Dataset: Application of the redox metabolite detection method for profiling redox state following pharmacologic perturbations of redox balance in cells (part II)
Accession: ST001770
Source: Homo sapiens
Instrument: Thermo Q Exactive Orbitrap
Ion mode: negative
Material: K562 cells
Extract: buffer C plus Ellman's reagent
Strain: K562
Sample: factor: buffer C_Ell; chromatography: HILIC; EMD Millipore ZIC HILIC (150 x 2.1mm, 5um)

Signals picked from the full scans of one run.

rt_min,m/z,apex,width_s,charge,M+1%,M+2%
18.97,864.724,5.7e5,15,-,-,-
18.97,877.713,5.5e5,23,-,-,-
18.97,295.405,3.7e5,19,-,-,-
18.97,983.677,3.4e5,26,-,-,-
18.97,256.927,2.7e5,21,-,-,-
18.97,102.990,2.7e5,26,-,-,-
18.97,548.829,2.5e5,15,-,-,-
18.97,91.639,2.3e5,17,-,-,-
18.97,362.892,1.8e5,15,-,-,-
18.97,199.170,1.6e5,11,-,-,-
18.97,75.009,1.5e5,9,-,-,-
18.97,389.877,1.4e5,6,-,-,-
18.97,235.170,9.6e4,6,-,-,-
19.01,719.267,3.2e5,6,-,-,-
19.01,480.853,2.9e5,21,-,-,-
19.01,400.896,2.6e5,19,-,-,-
19.01,560.317,2.6e5,14,2,64,-
19.01,686.281,2.2e5,19,2,109,-
19.01,683.443,1.9e5,32,-,-,-
19.01,402.884,1.7e5,9,-,-,-
19.01,124.002,1.4e5,19,-,-,-
19.01,692.786,1.3e5,17,-,-,-
19.01,402.372,1.2e5,11,-,-,-
19.01,394.852,1.1e5,6,-,-,-
19.01,440.829,1.1e5,11,-,-,-
19.01,590.816,1.1e5,11,-,-,-
19.01,250.145,1.0e5,4,-,-,-
19.01,468.855,1.0e5,6,-,-,-
19.03,666.282,2.5e5,17,-,-,-
19.03,372.894,1.2e5,11,-,-,-
19.04,336.901,1.1e6,18,-,-,-
19.04,484.851,7.5e5,19,-,-,-
19.04,80.012,7.4e5,30,-,-,-
19.04,442.865,5.1e5,18,-,-,-
19.04,547.828,4.5e5,15,-,-,-
19.04,188.932,4.2e5,11,-,-,-
19.04,171.960,3.3e5,21,-,-,-
19.04,294.921,2.9e5,4,-,-,-
19.04,294.887,2.9e5,15,-,-,-
19.04,334.876,2.6e5,11,-,-,-
19.04,633.297,2.4e5,17,-,-,-
19.04,310.935,2.4e5,15,-,-,-
19.04,376.907,2.3e5,15,-,-,-
19.04,208.954,2.2e5,23,-,-,-
19.04,400.847,1.8e5,11,-,-,-
19.04,343.897,1.5e5,20,-,-,-
19.04,228.840,1.0e5,9,-,-,-
19.06,696.774,1.6e5,21,-,-,-
19.08,228.944,4.4e5,12,-,-,-
19.08,124.972,4.0e5,32,-,-,-
19.08,270.942,3.8e5,19,-,-,-
19.08,122.972,3.6e5,9,-,-,-
19.08,204.971,3.5e5,26,-,-,-
19.08,277.925,2.9e5,20,-,-,-
19.08,666.783,1.8e5,17,-,-,-
19.08,389.878,1.7e5,6,-,-,-
19.08,224.916,1.0e5,11,-,-,-
19.08,228.949,8.9e4,6,-,-,-
19.08,228.971,7.7e4,6,-,-,-
19.10,648.121,7.5e4,13,-,-,-
19.11,230.936,1.0e6,22,-,-,-
19.11,101.989,2.1e5,21,-,-,-
19.11,237.932,1.7e5,5,-,-,-
19.11,296.919,1.6e5,21,-,-,-
19.11,335.398,1.5e5,6,-,-,-
19.11,222.915,1.3e5,20,-,-,-
19.11,262.907,1.3e5,6,-,-,-
19.11,336.891,1.1e5,9,-,-,-
19.11,270.929,1.1e5,19,-,-,-
19.11,294.882,1.1e5,11,-,-,-
19.11,403.877,9.0e4,6,-,-,-
19.11,434.844,6.9e4,6,-,-,-
19.15,334.918,1.9e5,6,-,-,-
19.15,266.929,1.4e5,32,-,-,-
19.15,169.992,1.1e5,35,-,-,-
19.15,246.930,8.8e4,6,-,-,-
19.15,328.880,8.1e4,18,-,-,-
19.15,226.018,7.0e4,51,-,-,-
19.15,315.402,6.4e4,18,-,-,-
19.18,87.045,1.9e5,37,-,-,-
19.18,228.923,1.4e5,9,-,-,-
19.18,141.982,1.2e5,11,-,-,-
19.18,239.060,9.1e4,6,-,-,-
19.18,352.863,8.1e4,6,-,-,-
19.18,286.891,7.1e4,11,-,-,-
19.18,394.852,7.0e4,6,-,-,-
19.22,112.052,2.3e5,117,-,-,-
19.22,172.958,9.3e4,11,-,-,-
19.22,100.002,9.3e4,9,-,-,-
19.22,262.907,8.2e4,12,-,-,-
19.22,249.150,7.3e4,6,-,-,-
19.22,264.908,7.1e4,7,-,-,-
19.26,122.973,1.6e5,9,-,-,-
19.26,789.408,1.6e5,9,-,-,-
19.26,895.374,1.4e5,11,-,-,-
19.26,754.087,1.2e5,11,-,-,-
19.26,860.053,1.1e5,13,-,-,-
19.26,772.250,8.1e4,11,-,-,-
19.26,250.145,6.5e4,7,-,-,-
19.29,873.383,1.6e5,11,-,-,-
